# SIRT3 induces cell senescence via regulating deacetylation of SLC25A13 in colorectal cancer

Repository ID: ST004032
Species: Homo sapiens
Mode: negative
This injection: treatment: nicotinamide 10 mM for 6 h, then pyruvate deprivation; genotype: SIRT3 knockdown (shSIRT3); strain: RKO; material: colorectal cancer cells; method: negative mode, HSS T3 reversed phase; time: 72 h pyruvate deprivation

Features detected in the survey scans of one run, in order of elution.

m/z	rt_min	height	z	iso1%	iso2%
206.9203	0.07	1.8e5	-	-	-
212.8832	0.13	2.8e5	-	-	-
189.9300	0.14	9.0e5	1	6	-
146.9368	0.16	2.1e6	-	-	-
117.0175	0.19	1.5e6	-	-	-
240.9008	0.19	2.8e5	-	-	-
90.9317	0.21	8.7e5	-	-	-
146.9216	0.21	3.3e5	-	-	-
124.8927	0.21	1.8e5	-	-	-
245.8936	0.23	9.0e5	-	-	-
89.9239	0.23	4.9e5	-	-	-
355.8481	0.23	3.3e5	-	-	-
247.8912	0.23	1.5e5	-	-	-
228.9033	0.24	1.9e5	-	-	-
194.9227	0.26	8.6e5	-	-	-
148.9372	0.26	2.3e5	-	-	-
337.8608	0.26	2.2e5	-	-	-
327.8534	0.26	1.6e5	-	-	-
121.0276	0.27	1.4e6	-	-	-
338.8576	0.27	1.2e6	-	-	-
209.9175	0.27	4.3e5	-	-	-
163.9270	0.27	2.8e5	-	-	-
159.8851	0.27	2.2e5	-	-	-
370.8372	0.27	1.7e5	-	-	-
207.9172	0.29	1.9e6	-	-	-
117.0175	0.29	1.4e6	-	-	-
132.8660	0.29	1.0e6	-	-	-
104.9262	0.29	6.8e5	-	-	-
134.8632	0.29	5.4e5	-	-	-
340.8522	0.29	3.9e5	-	-	-
136.8614	0.29	2.8e5	-	-	-
91.9193	0.29	1.8e5	-	-	-
325.8528	0.31	2.6e5	-	-	-
342.8531	0.31	2.2e5	-	-	-
484.7875	0.31	2.1e5	-	-	-
144.9414	0.31	2.0e5	-	-	-
87.9235	0.32	4.3e5	-	-	-
310.8634	0.32	4.3e5	-	-	-
195.9045	0.32	4.2e5	-	-	-
232.9298	0.32	4.2e5	-	-	-
